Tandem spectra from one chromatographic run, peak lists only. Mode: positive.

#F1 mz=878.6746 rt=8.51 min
86.0971 : 30; 125.0001 : 10; 146.9819 : 20; 184.0735 : 100; 198.0896 : 4; 657.5422 : 11; 658.5470 : 9; 819.5098 : 5;
820.6221 : 15; 821.6183 : 5

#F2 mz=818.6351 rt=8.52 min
86.0971 : 16; 125.0002 : 8; 184.0735 : 100; 760.5859 : 21; 761.5887 : 6

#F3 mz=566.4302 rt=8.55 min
59.0612 : 3; 71.0865 : 2; 95.0496 : 2; 203.0819 : 2; 262.2516 : 3; 263.2576 : 2; 280.2635 : 37; 281.2661 : 3;
508.4734 : 17; 509.4761 : 3; 530.4557 : 2; 566.4315 : 100

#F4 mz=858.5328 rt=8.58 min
86.0971 : 24; 125.0002 : 10; 184.0735 : 100; 185.0775 : 9; 858.5374 : 9

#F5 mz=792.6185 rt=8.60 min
86.0972 : 18; 125.0000 : 8; 184.0736 : 100; 734.5695 : 19; 735.5740 : 6

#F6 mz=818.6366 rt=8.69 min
86.0971 : 12; 125.0002 : 6; 184.0735 : 100; 760.5856 : 26; 761.5891 : 10

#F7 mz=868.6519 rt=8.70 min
86.0971 : 17; 125.0001 : 8; 184.0735 : 100; 810.6003 : 18; 811.6025 : 6

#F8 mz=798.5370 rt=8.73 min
86.0971 : 22; 125.0001 : 11; 184.0735 : 100; 185.0769 : 8; 798.5460 : 6

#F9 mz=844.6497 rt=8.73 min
86.0971 : 18; 125.0001 : 9; 184.0735 : 100; 786.6008 : 15; 787.6042 : 5

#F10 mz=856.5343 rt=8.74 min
86.0972 : 18; 125.0003 : 10; 184.0735 : 100; 185.0769 : 7; 856.5308 : 8

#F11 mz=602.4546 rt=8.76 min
57.0708 : 4; 81.0705 : 5; 95.0862 : 4; 224.2376 : 6; 252.2319 : 8; 316.2405 : 17; 392.2563 : 14; 526.4391 : 100;
527.4424 : 26; 602.4591 : 4

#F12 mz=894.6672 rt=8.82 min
86.0971 : 18; 125.0002 : 9; 184.0736 : 100; 836.6152 : 19; 837.6197 : 7

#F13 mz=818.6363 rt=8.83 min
86.0971 : 17; 125.0002 : 8; 184.0735 : 100; 760.5856 : 15; 761.5891 : 5

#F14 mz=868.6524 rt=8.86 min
86.0971 : 15; 125.0001 : 9; 184.0735 : 100; 810.6017 : 25; 811.6049 : 7

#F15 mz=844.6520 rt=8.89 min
86.0971 : 14; 125.0001 : 8; 184.0735 : 100; 786.6011 : 21; 787.6059 : 6

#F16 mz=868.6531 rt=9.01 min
86.0971 : 20; 125.0001 : 10; 146.9818 : 6; 184.0736 : 100; 808.5799 : 5; 810.5977 : 13; 811.6052 : 5

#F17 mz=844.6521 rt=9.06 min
86.0971 : 15; 125.0001 : 8; 184.0736 : 100; 786.6007 : 22; 787.6059 : 8

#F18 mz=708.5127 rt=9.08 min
57.0708 : 14; 327.0785 : 35; 383.1410 : 59; 384.1441 : 7; 439.2041 : 59; 440.2069 : 9; 495.2669 : 100; 496.2702 : 21;
551.3297 : 46; 552.3318 : 13; 607.3920 : 34; 608.3931 : 9; 663.4545 : 98; 664.4575 : 29; 708.5100 : 16

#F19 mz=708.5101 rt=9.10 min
57.0702 : 14; 327.0785 : 29; 328.0818 : 25; 329.0844 : 5; 383.1407 : 33; 384.1442 : 42; 385.1467 : 8; 439.2037 : 29;
440.2066 : 48; 441.2108 : 15; 495.2668 : 38; 496.2698 : 100; 497.2727 : 30; 551.3297 : 10; 552.3326 : 46; 553.3363 : 16;
607.3917 : 5; 608.3956 : 36; 609.3976 : 13; 663.4601 : 5; 664.4575 : 96; 665.4611 : 55; 666.4633 : 5

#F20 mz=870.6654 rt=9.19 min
86.0972 : 26; 125.0004 : 13; 184.0736 : 100; 185.0773 : 7; 812.6214 : 13

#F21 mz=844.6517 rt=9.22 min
86.0971 : 15; 125.0001 : 8; 184.0736 : 100; 786.6010 : 17; 787.6061 : 6

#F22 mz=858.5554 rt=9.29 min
86.0971 : 17; 125.0001 : 10; 184.0735 : 100; 185.0772 : 7; 858.5549 : 6

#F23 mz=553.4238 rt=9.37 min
147.1166 : 2; 153.0525 : 55; 185.0789 : 18; 553.4240 : 100

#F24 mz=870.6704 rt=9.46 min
86.0971 : 17; 125.0001 : 9; 184.0735 : 100; 812.6172 : 18; 813.6205 : 6

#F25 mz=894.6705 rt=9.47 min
86.0971 : 19; 125.0002 : 10; 184.0735 : 100; 836.6160 : 19; 837.6218 : 6

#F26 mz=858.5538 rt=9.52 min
86.0971 : 21; 125.0001 : 10; 184.0735 : 100; 858.5590 : 13

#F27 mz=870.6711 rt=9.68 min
86.0971 : 16; 125.0003 : 11; 184.0736 : 100; 812.6163 : 16; 813.6212 : 5

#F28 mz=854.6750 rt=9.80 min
86.0971 : 14; 125.0000 : 8; 184.0735 : 100; 796.6212 : 17; 797.6259 : 6

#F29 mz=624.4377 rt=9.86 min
59.0612 : 37; 88.1128 : 2; 588.4600 : 27; 589.4636 : 5; 624.4370 : 100

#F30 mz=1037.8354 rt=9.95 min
71.9065 : 14; 81.9496 : 15; 88.1126 : 23; 89.9865 : 15; 169.8775 : 19; 334.3237 : 18; 349.2355 : 20; 369.1894 : 17;
381.2621 : 19; 675.5206 : 22; 786.9933 : 18; 896.4151 : 19; 1001.7477 : 100; 1002.7630 : 67

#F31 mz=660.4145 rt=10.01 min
59.0612 : 100; 350.2320 : 5; 588.4632 : 18; 624.4343 : 5; 660.4143 : 64

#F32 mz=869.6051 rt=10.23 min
86.0971 : 16; 125.0001 : 10; 184.0736 : 100; 869.6023 : 5

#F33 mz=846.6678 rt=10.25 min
86.0971 : 15; 125.0001 : 8; 184.0736 : 100; 788.6168 : 17; 789.6192 : 6

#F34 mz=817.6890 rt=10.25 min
59.0613 : 4; 86.0972 : 14; 125.0001 : 8; 184.0736 : 100; 759.6382 : 11

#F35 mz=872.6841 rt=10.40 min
86.0971 : 17; 125.0001 : 9; 184.0735 : 100; 185.0772 : 10; 814.6321 : 11

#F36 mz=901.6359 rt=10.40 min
71.0737 : 4; 86.0971 : 39; 146.9814 : 17; 184.0736 : 56; 650.5841 : 64; 651.5874 : 19; 774.5820 : 17; 833.6501 : 100;
834.6536 : 36

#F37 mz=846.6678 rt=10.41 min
86.0971 : 13; 125.0001 : 8; 184.0735 : 100; 788.6157 : 17; 789.6196 : 5

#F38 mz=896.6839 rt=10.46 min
86.0971 : 18; 125.0002 : 12; 184.0736 : 100; 838.6317 : 21; 839.6359 : 5

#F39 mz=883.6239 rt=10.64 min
86.0971 : 17; 125.0001 : 11; 184.0735 : 100; 883.6219 : 5

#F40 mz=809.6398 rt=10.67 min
59.0612 : 100; 88.1127 : 4; 184.0736 : 15; 262.2531 : 11; 264.2687 : 13; 369.3519 : 4

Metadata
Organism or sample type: Homo sapiens
Study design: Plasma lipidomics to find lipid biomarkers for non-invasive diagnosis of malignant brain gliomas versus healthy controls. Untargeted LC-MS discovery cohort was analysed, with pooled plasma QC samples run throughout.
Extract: chloroform/methanol (2:1)
Material: plasma
Title: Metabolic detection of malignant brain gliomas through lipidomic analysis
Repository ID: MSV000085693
